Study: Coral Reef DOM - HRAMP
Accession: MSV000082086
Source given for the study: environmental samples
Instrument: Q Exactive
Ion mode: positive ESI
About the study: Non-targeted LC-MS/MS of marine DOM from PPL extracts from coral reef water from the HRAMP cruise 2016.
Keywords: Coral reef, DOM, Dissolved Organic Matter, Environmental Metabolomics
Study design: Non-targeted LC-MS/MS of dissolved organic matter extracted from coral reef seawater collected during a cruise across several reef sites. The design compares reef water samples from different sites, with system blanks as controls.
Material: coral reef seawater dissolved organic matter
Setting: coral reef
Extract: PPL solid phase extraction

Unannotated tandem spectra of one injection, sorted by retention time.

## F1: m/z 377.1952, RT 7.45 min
377.193 = 100
359.185 = 21
299.164 = 15
107.085 = 13
313.180 = 13
81.070 = 13
145.101 = 12
341.174 = 12
157.101 = 12
105.070 = 11
95.086 = 10
359.147 = 9
109.101 = 9
285.184 = 9
121.102 = 8
161.097 = 8
295.169 = 8
253.157 = 8
119.086 = 6
341.211 = 6
133.101 = 5
331.190 = 5

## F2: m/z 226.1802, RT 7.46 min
226.180 = 100
180.175 = 54
163.148 = 23
208.170 = 22
81.070 = 17
95.086 = 16
83.086 = 14
107.086 = 13
121.101 = 11
97.101 = 11
181.159 = 8
173.133 = 7
198.185 = 7
93.070 = 6
111.080 = 5
124.112 = 5
110.097 = 4
97.065 = 4
131.085 = 4
79.054 = 4
84.960 = 4
138.128 = 4

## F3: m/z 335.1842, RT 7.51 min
335.184 = 100
317.174 = 27
107.085 = 17
271.169 = 16
303.157 = 16
299.164 = 16
317.211 = 16
101.060 = 14
119.086 = 14
159.117 = 13
317.138 = 13
95.086 = 12
81.070 = 12
93.070 = 12
157.101 = 11
171.117 = 10
257.153 = 10
109.101 = 10
133.101 = 10
197.132 = 10
187.112 = 10
145.101 = 10

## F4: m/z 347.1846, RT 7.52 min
347.184 = 100
329.174 = 22
301.179 = 14
171.117 = 9
145.101 = 9
283.168 = 9
93.070 = 8
311.163 = 8
107.086 = 8
133.101 = 7
105.070 = 7
95.086 = 7
119.086 = 7
157.101 = 6
329.210 = 6
123.080 = 6
159.117 = 6
121.101 = 6
81.070 = 6
247.130 = 5
241.160 = 5
241.124 = 4

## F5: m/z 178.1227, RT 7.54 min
178.123 = 100
119.049 = 41
91.054 = 12

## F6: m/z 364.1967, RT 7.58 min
187.097 = 100
201.112 = 59
111.044 = 29
129.055 = 9
143.070 = 7
101.060 = 6
115.075 = 5
169.086 = 4
83.049 = 3
161.081 = 3

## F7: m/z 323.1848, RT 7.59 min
323.183 = 100
305.174 = 32
259.169 = 21
287.164 = 19
95.086 = 19
159.117 = 17
245.153 = 14
133.101 = 14
107.086 = 14
145.101 = 13
217.122 = 13
121.101 = 13
109.101 = 13
119.085 = 13
93.070 = 12
147.117 = 12
109.065 = 12
161.096 = 11
277.178 = 11
197.012 = 11
173.133 = 11
205.122 = 10

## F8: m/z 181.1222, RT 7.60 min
107.086 = 100
121.101 = 97
149.096 = 52
105.070 = 22
93.070 = 19
79.055 = 12
181.122 = 12
131.086 = 7
163.112 = 4
140.068 = 4
91.054 = 3
135.117 = 2
137.054 = 2
75.044 = 2

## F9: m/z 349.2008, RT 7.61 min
349.199 = 100
331.190 = 18
313.179 = 11
285.185 = 10
303.158 = 7
285.148 = 7
95.086 = 7
331.154 = 6
119.086 = 6
171.117 = 6
121.101 = 6
123.080 = 6
107.085 = 6
257.154 = 6
109.101 = 6
93.070 = 6
271.169 = 6
173.097 = 5
303.196 = 5
145.101 = 5
183.117 = 5
313.142 = 4

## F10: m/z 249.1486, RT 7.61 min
95.049 = 100
249.148 = 29
111.081 = 10
207.138 = 10
153.091 = 9
107.086 = 8
231.138 = 8
83.086 = 6
145.101 = 5
203.143 = 5
191.107 = 5
189.128 = 5
119.086 = 5
161.097 = 4
185.133 = 4
231.102 = 4
147.117 = 4
165.091 = 4
93.070 = 4
105.070 = 3
133.101 = 3
161.132 = 3

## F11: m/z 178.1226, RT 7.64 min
178.123 = 100
119.049 = 42
91.054 = 12

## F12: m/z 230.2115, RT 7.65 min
177.164 = 100
195.174 = 66
97.101 = 48
95.086 = 46
121.101 = 40
83.086 = 38
212.201 = 30
135.117 = 29
81.070 = 27
107.085 = 26
139.112 = 20
125.096 = 20
97.065 = 19
109.101 = 19
111.080 = 16
111.117 = 16
93.070 = 15
230.212 = 14
114.091 = 9
100.076 = 8
123.117 = 8
85.101 = 7

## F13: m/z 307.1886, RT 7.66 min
307.188 = 100
289.179 = 16
95.085 = 7
145.101 = 7
271.169 = 7
261.149 = 7
107.086 = 7
289.143 = 6
133.101 = 6
229.159 = 6
159.117 = 6
109.101 = 5
119.086 = 5
275.126 = 5
109.065 = 5
233.117 = 5
187.112 = 5
121.101 = 5
201.127 = 5
261.185 = 5
93.070 = 5
243.138 = 5

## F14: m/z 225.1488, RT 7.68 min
163.112 = 100
81.034 = 92
193.122 = 92
207.138 = 62
107.086 = 59
225.149 = 57
149.096 = 50
83.086 = 49
95.049 = 46
121.101 = 45
119.086 = 41
147.116 = 38
81.070 = 32
105.070 = 32
165.128 = 32
175.112 = 29
83.049 = 28
111.081 = 27
189.127 = 27
109.065 = 26
93.070 = 26
133.101 = 25

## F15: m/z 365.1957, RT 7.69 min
365.193 = 100
347.185 = 57
277.180 = 41
301.180 = 28
259.170 = 27
283.169 = 26
329.174 = 26
231.174 = 23
219.138 = 21
95.085 = 20
157.101 = 18
287.164 = 17
125.059 = 16
217.123 = 15
171.116 = 15
183.117 = 15
159.116 = 14
319.190 = 14
81.070 = 14
105.070 = 13
185.132 = 13
109.101 = 13

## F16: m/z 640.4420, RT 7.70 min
640.443 = 100
386.254 = 44
622.432 = 36
114.091 = 34
368.243 = 23
560.432 = 21
578.442 = 19
96.081 = 12
604.421 = 11
596.452 = 9
174.113 = 8
98.096 = 4
460.299 = 4
350.233 = 4
542.417 = 2
95.086 = 2
81.070 = 1
93.070 = 1
79.055 = 1
145.102 = 1
447.348 = 1
107.085 = 1

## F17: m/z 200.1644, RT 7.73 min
95.086 = 100
81.070 = 95
147.117 = 62
85.065 = 53
165.128 = 46
183.138 = 24
123.117 = 18
119.086 = 16
105.070 = 15
121.101 = 14
200.164 = 10
91.054 = 10
137.133 = 10
99.080 = 9
97.065 = 9
83.086 = 7
79.054 = 7
107.086 = 6
128.951 = 6
93.070 = 4
135.117 = 3
83.049 = 3

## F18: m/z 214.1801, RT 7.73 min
214.180 = 100
81.070 = 37
147.117 = 30
182.154 = 25
165.128 = 15
119.086 = 14
197.154 = 14
95.086 = 13
105.070 = 12
91.054 = 12
121.101 = 10
123.117 = 9
79.055 = 7
164.143 = 7
93.070 = 5
97.065 = 4
107.085 = 4
99.081 = 4
83.049 = 3
100.076 = 3
83.086 = 3
162.128 = 3

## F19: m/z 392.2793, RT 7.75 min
374.270 = 100
149.023 = 22
93.070 = 17
107.085 = 14
81.070 = 13
150.027 = 12
79.054 = 11
95.086 = 11
105.070 = 9
119.086 = 9
135.117 = 9
147.080 = 9
121.101 = 5
145.101 = 5
133.065 = 5
109.101 = 5
133.101 = 4
173.096 = 4
121.065 = 4
330.279 = 4
375.179 = 4
374.201 = 3

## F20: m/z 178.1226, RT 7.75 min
178.123 = 100
119.049 = 43
91.054 = 13

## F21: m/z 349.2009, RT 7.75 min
349.199 = 100
331.189 = 36
285.184 = 22
313.179 = 16
107.085 = 14
121.101 = 12
133.101 = 12
331.153 = 12
271.170 = 11
159.117 = 10
303.195 = 10
93.070 = 10
145.102 = 9
95.086 = 9
185.132 = 9
119.085 = 9
123.080 = 8
171.117 = 8
161.096 = 8
203.107 = 8
157.102 = 8
175.112 = 8

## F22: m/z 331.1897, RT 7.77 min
331.188 = 100
313.179 = 18
95.086 = 12
93.070 = 9
295.168 = 9
133.101 = 8
187.112 = 8
173.132 = 8
313.142 = 7
119.086 = 5
285.183 = 5
271.169 = 5
81.070 = 5
267.173 = 5
159.116 = 5
211.148 = 5
121.101 = 5
239.143 = 5
175.148 = 5
171.116 = 5
173.097 = 5
107.086 = 5

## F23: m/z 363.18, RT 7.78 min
363.177 = 100
345.170 = 20
299.165 = 18
271.169 = 15
317.175 = 15
119.086 = 14
327.158 = 13
107.085 = 13
281.153 = 12
145.101 = 11
109.101 = 10
93.070 = 10
157.101 = 10
161.096 = 9
345.205 = 9
171.117 = 9
149.023 = 9
327.194 = 7
159.117 = 5
95.086 = 5
253.159 = 5
121.101 = 5

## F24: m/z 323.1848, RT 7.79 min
323.184 = 100
305.174 = 34
287.164 = 28
259.169 = 23
95.086 = 19
107.085 = 18
277.179 = 18
245.154 = 16
171.117 = 15
133.101 = 14
145.101 = 14
159.117 = 14
147.116 = 14
119.086 = 13
113.060 = 13
231.138 = 12
123.080 = 12
263.162 = 12
217.123 = 12
81.070 = 7
291.157 = 7
287.197 = 7

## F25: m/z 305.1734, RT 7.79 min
305.172 = 100
287.164 = 17
159.117 = 8
119.085 = 8
259.169 = 8
173.133 = 8
227.143 = 7
185.132 = 7
95.086 = 7
203.143 = 7
287.200 = 7
205.122 = 7
269.153 = 6
133.101 = 6
145.101 = 6
245.154 = 6
109.065 = 6
93.070 = 6
107.085 = 6
135.080 = 6
213.165 = 6
85.065 = 5

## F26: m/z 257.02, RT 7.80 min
172.956 = 100
86.060 = 84
230.013 = 38
257.023 = 3

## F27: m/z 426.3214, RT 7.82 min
426.321 = 100
137.096 = 11
366.301 = 10
408.310 = 10
109.101 = 10
348.290 = 8
95.085 = 7
107.086 = 7
88.039 = 6
170.118 = 6
121.101 = 5
390.299 = 5
93.070 = 4
81.070 = 4
330.279 = 3
119.086 = 3
133.101 = 3
363.181 = 3
159.117 = 3
135.117 = 3
373.201 = 3
408.256 = 2

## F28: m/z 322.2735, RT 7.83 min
322.274 = 100
138.128 = 22
290.248 = 17
198.149 = 5
130.159 = 1

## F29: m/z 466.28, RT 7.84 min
448.270 = 100
466.281 = 69
102.055 = 15
84.045 = 10
234.149 = 9
124.076 = 7
142.087 = 6
222.149 = 5
119.086 = 3
157.101 = 2

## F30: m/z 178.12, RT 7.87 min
178.123 = 100
119.049 = 41
91.054 = 14
94.065 = 1
152.069 = 1
143.064 = 1

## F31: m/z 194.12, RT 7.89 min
194.118 = 100
135.044 = 51
120.053 = 19
121.055 = 19
119.049 = 4
107.049 = 3

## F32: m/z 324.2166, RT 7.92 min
151.076 = 100
109.101 = 87
109.065 = 47
289.179 = 15
231.138 = 5
233.117 = 5
137.096 = 5
95.049 = 4
127.112 = 4
155.107 = 4
203.143 = 3
175.076 = 3

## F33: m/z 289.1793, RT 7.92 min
151.075 = 100
109.065 = 46
289.179 = 25
109.101 = 20
187.148 = 18
95.049 = 15
90.977 = 12
145.101 = 12
133.101 = 10
175.075 = 8
203.143 = 7
271.169 = 6
233.118 = 6
185.133 = 6
220.935 = 5
137.096 = 5
105.070 = 5
119.085 = 4
231.138 = 4
159.117 = 4
221.153 = 4
135.117 = 4

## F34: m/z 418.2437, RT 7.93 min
224.165 = 100
206.154 = 43
238.180 = 13
294.169 = 11
326.196 = 6
103.039 = 5
195.138 = 4
164.107 = 4
256.191 = 3

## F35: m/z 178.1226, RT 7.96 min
178.123 = 100
119.049 = 42
91.054 = 12
160.084 = 1

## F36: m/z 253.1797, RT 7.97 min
159.117 = 100
173.133 = 89
217.159 = 58
199.148 = 58
157.101 = 40
235.169 = 40
119.086 = 36
147.117 = 34
133.101 = 34
85.065 = 27
143.086 = 26
161.096 = 23
105.070 = 21
107.086 = 21
95.086 = 19
121.101 = 19
187.148 = 19
131.086 = 16
161.132 = 16
175.112 = 15
177.128 = 15
145.101 = 13

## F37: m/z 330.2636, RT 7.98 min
235.169 = 100
159.117 = 85
217.159 = 85
173.133 = 75
199.148 = 70
253.180 = 44
157.101 = 27
161.096 = 25
119.086 = 22
133.101 = 22
147.117 = 21
143.086 = 19
187.148 = 18
177.127 = 16
121.101 = 16
107.086 = 15
209.153 = 13
161.132 = 12
205.159 = 12
85.065 = 11
113.060 = 10
105.070 = 10

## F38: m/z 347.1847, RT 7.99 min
347.183 = 100
329.175 = 21
301.180 = 14
283.169 = 11
119.086 = 10
145.102 = 9
107.086 = 9
171.116 = 9
93.070 = 8
157.101 = 8
131.085 = 8
311.165 = 8
121.101 = 4
255.174 = 4
81.070 = 4
159.117 = 4
143.086 = 4
105.070 = 4
95.049 = 4
183.117 = 4
269.153 = 4
169.101 = 4

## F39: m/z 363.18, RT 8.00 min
363.177 = 100
345.169 = 25
299.164 = 21
157.101 = 16
327.159 = 15
149.023 = 14
317.175 = 12
345.206 = 9
90.977 = 9
95.086 = 7
109.101 = 7
169.101 = 7
135.117 = 7
107.086 = 6
257.154 = 6
121.101 = 6
119.086 = 6
271.170 = 6
123.080 = 6
327.195 = 6
161.095 = 5
189.091 = 5

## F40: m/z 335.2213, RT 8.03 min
317.211 = 100
335.221 = 84
299.200 = 57
219.138 = 44
305.211 = 41
173.133 = 35
159.117 = 32
205.122 = 32
95.086 = 32
119.086 = 30
243.138 = 27
133.101 = 26
317.174 = 25
81.070 = 25
199.148 = 20
171.117 = 20
121.101 = 19
109.101 = 19
217.123 = 17
253.195 = 17
281.189 = 16
145.101 = 16

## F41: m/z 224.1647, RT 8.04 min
224.165 = 100
206.154 = 92
164.107 = 29
165.055 = 9
93.070 = 7
178.122 = 6
163.100 = 6
152.107 = 5
155.975 = 5
121.065 = 4
150.091 = 3
200.973 = 3
136.076 = 3
177.956 = 3
124.076 = 2

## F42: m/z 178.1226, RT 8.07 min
178.123 = 100
119.049 = 42
91.054 = 13
88.022 = 1

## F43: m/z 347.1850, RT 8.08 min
347.184 = 100
329.174 = 22
291.122 = 16
301.179 = 12
95.085 = 11
283.169 = 11
147.117 = 11
329.210 = 10
107.086 = 9
121.101 = 8
145.101 = 8
159.117 = 7
269.153 = 7
311.160 = 5
183.117 = 4
119.086 = 4
287.163 = 4
109.065 = 4
123.081 = 4
195.117 = 4
157.102 = 4
139.075 = 4

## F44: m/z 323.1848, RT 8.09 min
323.183 = 100
305.174 = 68
287.164 = 58
245.153 = 28
119.085 = 27
109.101 = 25
259.169 = 25
95.086 = 22
107.085 = 21
213.127 = 19
185.132 = 18
121.101 = 18
199.148 = 17
157.102 = 17
159.117 = 16
241.159 = 16
277.178 = 16
161.096 = 16
171.117 = 16
149.096 = 16
147.117 = 15
145.101 = 15

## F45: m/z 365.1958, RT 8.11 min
347.185 = 100
365.194 = 51
301.180 = 49
273.185 = 40
319.190 = 29
291.195 = 27
329.175 = 26
147.117 = 25
161.133 = 22
217.122 = 18
255.175 = 18
283.170 = 18
139.076 = 17
133.101 = 16
159.117 = 16
81.070 = 15
125.060 = 15
135.117 = 14
121.101 = 14
171.117 = 12
95.085 = 11
195.139 = 11

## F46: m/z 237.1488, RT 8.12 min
237.147 = 100
219.138 = 31
201.128 = 12
159.117 = 9
191.143 = 9
183.117 = 7
173.133 = 7
181.086 = 5
123.080 = 4
177.128 = 4
93.070 = 4
81.070 = 4
163.076 = 4
109.065 = 4
107.086 = 3
121.101 = 3
95.085 = 3
135.080 = 3
145.101 = 3
97.065 = 3
131.085 = 3
105.070 = 2

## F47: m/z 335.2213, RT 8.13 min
317.210 = 100
335.222 = 77
305.210 = 42
299.201 = 41
243.138 = 35
173.133 = 32
95.086 = 26
159.117 = 26
205.122 = 25
217.123 = 22
219.138 = 21
171.117 = 20
121.101 = 18
133.101 = 17
281.189 = 17
107.086 = 17
109.101 = 17
81.070 = 17
317.175 = 16
199.148 = 15
197.133 = 15
119.085 = 15

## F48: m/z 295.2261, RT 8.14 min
295.226 = 100
277.216 = 69
93.070 = 24
95.086 = 20
81.070 = 20
151.112 = 20
99.080 = 16
107.086 = 16
121.101 = 14
109.101 = 13
135.117 = 13
133.101 = 12
79.054 = 11
163.111 = 11
277.143 = 10
147.117 = 10
119.086 = 10
221.154 = 9
171.116 = 9
145.101 = 9
161.132 = 8
91.054 = 8

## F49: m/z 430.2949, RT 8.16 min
430.296 = 100
96.081 = 76
112.076 = 71
93.010 = 15
109.065 = 13
95.049 = 13
93.070 = 12
121.065 = 12
107.086 = 11
109.102 = 10
124.075 = 8
121.101 = 8
95.007 = 8
95.086 = 8
133.101 = 8
119.086 = 8
145.102 = 7
81.034 = 7
159.117 = 6
81.070 = 6
94.065 = 6
126.091 = 6

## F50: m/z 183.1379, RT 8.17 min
93.070 = 100
125.096 = 72
133.101 = 56
151.112 = 23
105.070 = 8
91.054 = 7
123.117 = 7
81.070 = 5
107.086 = 5
183.138 = 5
95.086 = 4
109.101 = 3
165.128 = 3
95.049 = 3
109.065 = 2

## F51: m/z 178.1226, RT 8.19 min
178.123 = 100
119.049 = 41
91.054 = 13
88.022 = 1

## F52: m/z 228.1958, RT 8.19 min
95.086 = 100
175.148 = 78
109.101 = 66
81.070 = 41
83.086 = 39
193.159 = 34
97.101 = 28
133.101 = 25
119.086 = 15
228.196 = 15
151.148 = 13
111.081 = 13
93.070 = 13
147.117 = 12
123.117 = 11
149.133 = 10
137.096 = 9
107.086 = 9
97.065 = 9
211.169 = 8
105.070 = 8
121.101 = 8

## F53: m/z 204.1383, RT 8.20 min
172.112 = 100
204.138 = 22
130.065 = 13
122.060 = 12
157.089 = 10
144.081 = 5
143.073 = 3
117.057 = 3
148.076 = 3
118.065 = 2

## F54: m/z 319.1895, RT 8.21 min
319.188 = 100
301.179 = 29
273.184 = 16
185.133 = 14
121.102 = 14
145.101 = 14
95.085 = 13
107.085 = 13
109.101 = 13
161.097 = 12
171.117 = 11
283.169 = 11
301.215 = 11
159.117 = 11
157.101 = 11
119.086 = 10
301.145 = 7
241.159 = 7
133.101 = 6
255.174 = 6
245.154 = 6
273.148 = 6

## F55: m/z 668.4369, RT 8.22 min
668.438 = 100
88.039 = 21
650.426 = 15
121.101 = 10
107.086 = 8
298.201 = 7
111.081 = 6
280.192 = 5
155.107 = 5
175.148 = 5
119.085 = 4
85.065 = 4
632.414 = 4
135.117 = 3
161.096 = 3
133.101 = 3
109.101 = 3
137.096 = 3
105.070 = 3
147.117 = 3
95.085 = 3
173.133 = 2

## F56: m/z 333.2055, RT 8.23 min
333.204 = 100
315.195 = 31
121.101 = 24
107.085 = 23
297.185 = 20
133.101 = 20
157.101 = 18
93.070 = 17
315.157 = 17
119.086 = 17
159.117 = 17
287.163 = 17
173.133 = 17
287.199 = 15
273.148 = 14
269.153 = 9
273.184 = 9
227.179 = 9
269.190 = 9
185.132 = 9
123.080 = 9
95.086 = 9

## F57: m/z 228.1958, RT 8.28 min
95.086 = 100
175.148 = 66
109.101 = 64
81.070 = 41
83.086 = 37
193.159 = 31
97.101 = 27
133.101 = 24
119.086 = 18
228.196 = 13
93.070 = 12
147.117 = 12
111.081 = 11
151.148 = 10
211.169 = 9
137.096 = 9
97.065 = 8
107.086 = 7
123.117 = 7
135.117 = 7
121.101 = 7
149.133 = 6

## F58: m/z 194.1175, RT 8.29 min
194.118 = 100
135.044 = 49
107.049 = 4
130.017 = 1

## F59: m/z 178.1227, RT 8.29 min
178.123 = 100
119.049 = 41
91.054 = 12
88.022 = 1

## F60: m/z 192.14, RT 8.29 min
119.049 = 100
192.138 = 92
134.105 = 12
128.019 = 10
100.076 = 6
133.065 = 6
174.136 = 5
109.065 = 3
91.054 = 3
133.101 = 3
132.089 = 2

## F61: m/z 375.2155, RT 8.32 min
375.215 = 100
175.112 = 18
357.205 = 14
147.117 = 9
119.086 = 9
95.085 = 8
357.167 = 5
157.101 = 5
105.070 = 5
159.117 = 4
109.065 = 4
133.101 = 4
339.197 = 4
107.085 = 4
262.055 = 4
171.117 = 4
81.070 = 4
84.960 = 4
193.123 = 4
183.117 = 3
331.191 = 3
223.148 = 3

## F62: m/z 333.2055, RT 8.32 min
333.204 = 100
315.195 = 18
145.101 = 12
121.101 = 12
119.085 = 12
171.117 = 11
107.085 = 10
81.070 = 9
95.086 = 9
93.070 = 9
287.200 = 9
315.158 = 9
297.184 = 8
159.117 = 5
157.101 = 5
213.127 = 5
105.070 = 5
287.165 = 5
131.085 = 4
173.132 = 4
189.128 = 4
95.049 = 4

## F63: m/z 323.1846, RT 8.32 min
323.183 = 100
261.184 = 30
305.175 = 23
259.169 = 14
159.117 = 13
177.127 = 10
187.112 = 10
145.101 = 10
95.085 = 9
171.116 = 6
263.163 = 6
277.178 = 5
287.164 = 5
227.143 = 5
147.117 = 5
175.111 = 5
241.159 = 5
121.101 = 5
119.086 = 5
135.117 = 5
81.070 = 5
133.101 = 5
